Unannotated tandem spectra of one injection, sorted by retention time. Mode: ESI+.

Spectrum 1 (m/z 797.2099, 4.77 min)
TOP [above 70% of base peak]: 263.137; 532.311
HIGH [30-70%]: 419.223; 533.311
MID [10-30%]: 199.180; 229.152; 462.259; 480.280; 504.314; 505.321; 514.297; 794.445; 795.441
LOW [below 10%]: 166.085; 228.178; 244.123; 401.211; 420.228

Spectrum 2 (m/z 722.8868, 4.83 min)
TOP [above 70% of base peak]: 187.070; 300.153; 573.311
HIGH [30-70%]: 272.157; 573.815; 722.887
MID [10-30%]: 86.096; 129.102; 141.099; 169.095; 188.074; 254.145; 260.196; 301.153; 375.223; 397.207; 574.311
LOW [below 10%]: 169.059

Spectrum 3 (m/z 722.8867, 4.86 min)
TOP [above 70% of base peak]: 187.071; 300.154
HIGH [30-70%]: 254.148; 272.159; 573.315
MID [10-30%]: 129.101; 159.074; 215.136; 244.132; 260.190; 282.147; 282.182; 301.163; 379.193; 397.202; 450.233; 573.808; 722.882

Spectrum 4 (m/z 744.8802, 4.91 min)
TOP [above 70% of base peak]: 147.076
HIGH [30-70%]: 260.160; 488.255
MID [10-30%]: 130.050; 148.078; 201.122; 213.162; 261.159; 489.256
LOW [below 10%]: 86.096; 120.083; 185.164; 215.138; 227.178; 243.131; 247.103; 337.248; 342.181

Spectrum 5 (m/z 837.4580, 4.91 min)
TOP [above 70% of base peak]: 263.138
MID [10-30%]: 229.154; 264.140; 522.320
LOW [below 10%]: 126.022; 166.085; 201.116; 226.153; 243.177; 270.189; 343.228; 396.319; 462.260; 502.274; 504.315; 520.307; 593.320; 784.364

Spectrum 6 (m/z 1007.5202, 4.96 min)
TOP [above 70% of base peak]: 464.280
HIGH [30-70%]: 482.292
MID [10-30%]: 229.157; 462.262; 465.284; 483.278; 498.288; 522.279
LOW [below 10%]: 339.272; 412.278; 447.189; 466.279; 480.274; 484.303; 488.314; 504.269; 516.292; 1005.507

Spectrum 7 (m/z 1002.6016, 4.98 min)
TOP [above 70% of base peak]: 464.281
HIGH [30-70%]: 465.285; 482.292
MID [10-30%]: 483.296
LOW [below 10%]: 466.284; 500.303

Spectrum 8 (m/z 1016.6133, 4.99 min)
TOP [above 70% of base peak]: 464.280; 482.291
HIGH [30-70%]: 465.288; 500.298; 516.296; 517.324
MID [10-30%]: 462.259; 480.275; 483.298; 484.293; 498.287; 501.306; 522.284; 999.595; 1000.595
LOW [below 10%]: 463.268; 518.315; 1001.607

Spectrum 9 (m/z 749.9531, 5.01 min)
TOP [above 70% of base peak]: 464.281
HIGH [30-70%]: 465.284; 482.292
LOW [below 10%]: 466.283; 483.295; 500.302

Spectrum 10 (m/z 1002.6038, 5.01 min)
TOP [above 70% of base peak]: 464.282
HIGH [30-70%]: 465.286; 482.293
MID [10-30%]: 483.296
LOW [below 10%]: 466.285; 500.306

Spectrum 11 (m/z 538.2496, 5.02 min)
TOP [above 70% of base peak]: 538.247
HIGH [30-70%]: 520.243
MID [10-30%]: 148.003; 502.230
LOW [below 10%]: 86.095; 119.086; 129.102; 130.063; 131.087; 173.127; 199.121; 201.165; 211.149; 251.176; 257.161; 263.099; 503.224; 536.221

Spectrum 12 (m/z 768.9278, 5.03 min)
TOP [above 70% of base peak]: 464.282
HIGH [30-70%]: 465.281; 522.277
MID [10-30%]: 462.274; 466.279; 482.293
LOW [below 10%]: 178.169; 213.160; 370.215; 464.228; 483.292; 484.295; 500.292; 501.317; 504.280; 520.287; 522.228; 523.305

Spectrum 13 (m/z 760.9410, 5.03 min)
TOP [above 70% of base peak]: 464.282
HIGH [30-70%]: 465.289; 482.291; 522.285
MID [10-30%]: 299.140; 462.266; 475.173; 480.274; 483.291; 498.285; 504.282; 523.289
LOW [below 10%]: 263.137; 300.142; 339.266; 466.277; 476.171; 486.256

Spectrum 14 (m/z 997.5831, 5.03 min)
TOP [above 70% of base peak]: 464.282
HIGH [30-70%]: 482.293
MID [10-30%]: 465.285
LOW [below 10%]: 466.283; 483.297; 500.304

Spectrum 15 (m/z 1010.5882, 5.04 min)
TOP [above 70% of base peak]: 464.281
HIGH [30-70%]: 482.294; 483.301; 522.281
MID [10-30%]: 465.286; 466.285; 480.275; 498.296; 500.306; 501.315; 523.289; 999.608; 1000.590
LOW [below 10%]: 462.273; 464.236; 499.305; 516.288; 520.274

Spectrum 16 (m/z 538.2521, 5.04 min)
TOP [above 70% of base peak]: 538.254
HIGH [30-70%]: 136.076; 201.122; 520.240
MID [10-30%]: 86.095; 129.101; 148.003; 156.102; 175.121; 189.087; 202.126; 217.081; 249.151; 251.107; 502.220
LOW [below 10%]: 138.090; 203.128; 521.256

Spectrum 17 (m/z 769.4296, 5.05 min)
TOP [above 70% of base peak]: 464.282
HIGH [30-70%]: 465.282; 482.290; 522.287
MID [10-30%]: 136.077; 263.137; 462.268; 483.298; 523.290
LOW [below 10%]: 120.082; 131.116; 175.147; 217.115; 244.170; 466.284; 482.205; 504.274; 524.284

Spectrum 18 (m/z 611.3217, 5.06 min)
TOP [above 70% of base peak]: 201.121
MID [10-30%]: 129.103; 173.125; 189.089; 202.129; 229.117
LOW [below 10%]: 155.080; 159.110; 197.172; 199.176; 201.158; 243.137; 260.145; 330.182; 380.144; 392.166; 465.253; 493.235

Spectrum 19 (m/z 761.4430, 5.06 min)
TOP [above 70% of base peak]: 464.282
HIGH [30-70%]: 465.280; 522.286
MID [10-30%]: 301.146; 302.152; 462.280; 466.277; 475.169; 480.268; 482.291; 504.266; 523.290
LOW [below 10%]: 256.151; 299.134; 314.139; 483.307; 498.285; 524.283

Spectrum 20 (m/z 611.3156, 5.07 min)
TOP [above 70% of base peak]: 201.124
MID [10-30%]: 86.097; 129.102; 173.130; 202.128; 229.119
LOW [below 10%]: 110.069; 156.101; 159.089; 189.088; 199.068; 216.139; 217.081; 260.143; 269.113; 330.168; 380.146; 392.184

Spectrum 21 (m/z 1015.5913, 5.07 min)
TOP [above 70% of base peak]: 464.285
HIGH [30-70%]: 462.268; 482.296
MID [10-30%]: 465.287; 480.277; 481.284; 498.292; 500.303; 522.290
LOW [below 10%]: 215.134; 229.145; 463.270; 466.299; 483.301; 516.299; 517.327; 523.295; 1015.588

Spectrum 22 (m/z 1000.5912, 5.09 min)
TOP [above 70% of base peak]: 464.282; 482.294
HIGH [30-70%]: 465.285; 500.303
MID [10-30%]: 214.116; 263.142; 466.277; 483.300; 501.305; 502.310
LOW [below 10%]: 261.135; 458.238; 484.298; 498.285; 499.291; 522.280; 571.328; 981.608

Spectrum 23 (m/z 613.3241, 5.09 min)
TOP [above 70% of base peak]: 201.122
HIGH [30-70%]: 173.127
MID [10-30%]: 129.100; 136.075; 217.083; 229.118
LOW [below 10%]: 86.093; 147.113; 159.090; 189.090; 202.116; 209.092; 215.134; 226.111; 230.114; 244.172; 263.138; 312.154

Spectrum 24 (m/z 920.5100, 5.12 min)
TOP [above 70% of base peak]: 230.112
HIGH [30-70%]: 301.150
MID [10-30%]: 231.110; 302.149; 464.284; 589.332
LOW [below 10%]: 203.110; 301.114; 316.153; 389.210; 414.240; 462.267; 463.268; 465.289; 500.269; 571.303; 590.323; 600.281

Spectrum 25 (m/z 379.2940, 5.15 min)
TOP [above 70% of base peak]: 147.080
HIGH [30-70%]: 105.070; 129.067; 161.094; 163.073; 175.077; 175.109; 185.098; 245.187
MID [10-30%]: 121.064; 133.062; 135.080; 143.086; 151.072; 157.100; 169.104; 171.114; 344.257

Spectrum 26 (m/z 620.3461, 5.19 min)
TOP [above 70% of base peak]: 540.006
HIGH [30-70%]: 229.100; 477.991
MID [10-30%]: 201.105; 342.183; 415.974; 455.991; 475.993; 541.004; 558.019
LOW [below 10%]: 136.074; 227.176; 287.947; 331.954; 343.181; 351.958; 393.966; 413.971

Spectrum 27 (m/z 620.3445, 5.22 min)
TOP [above 70% of base peak]: 540.007
HIGH [30-70%]: 477.987; 558.020
MID [10-30%]: 351.958; 393.972; 413.980; 415.974; 455.988; 475.996
LOW [below 10%]: 120.081; 129.104; 136.075; 289.937; 291.940; 331.949; 353.953; 457.986; 541.020

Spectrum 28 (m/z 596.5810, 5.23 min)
TOP [above 70% of base peak]: 235.107
HIGH [30-70%]: 120.079; 129.103; 263.100
MID [10-30%]: 84.082; 86.097; 143.119; 169.094; 175.089; 236.108; 240.134; 264.100; 266.165; 284.177; 318.141; 462.268; 464.275; 594.277

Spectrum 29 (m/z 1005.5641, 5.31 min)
TOP [above 70% of base peak]: 400.216; 471.254
HIGH [30-70%]: 472.258
MID [10-30%]: 401.223; 538.301; 589.320
LOW [below 10%]: 214.118; 248.170; 263.149; 360.203; 464.245; 539.276; 553.286; 571.308; 590.307; 770.370; 835.030; 951.670

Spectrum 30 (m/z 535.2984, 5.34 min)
TOP [above 70% of base peak]: 184.074
HIGH [30-70%]: 120.080; 129.099; 235.111; 462.265
MID [10-30%]: 110.072; 148.002; 156.083; 159.070; 240.132; 263.104; 271.141; 315.141; 337.259; 463.270; 480.265; 480.293; 502.264

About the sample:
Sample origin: Mus musculus
Instrument: maXis
Study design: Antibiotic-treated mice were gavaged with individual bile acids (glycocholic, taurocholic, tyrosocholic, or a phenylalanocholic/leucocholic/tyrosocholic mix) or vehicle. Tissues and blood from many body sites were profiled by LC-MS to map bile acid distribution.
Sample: method: C18 reverse phase, ESI positive, maXis Impact HD; extract: methanol-water (7:3); material: duodenum; health: healthy; treatment: gavage of Tyrosocholic acid; background: antibiotic treated (ampicillin, vancomycin, neomycin, metronidazole)
Dataset: Antibiotic Mice All Tissue
Keywords: Antibiotics, Bile Acids, Mice tissue
Repository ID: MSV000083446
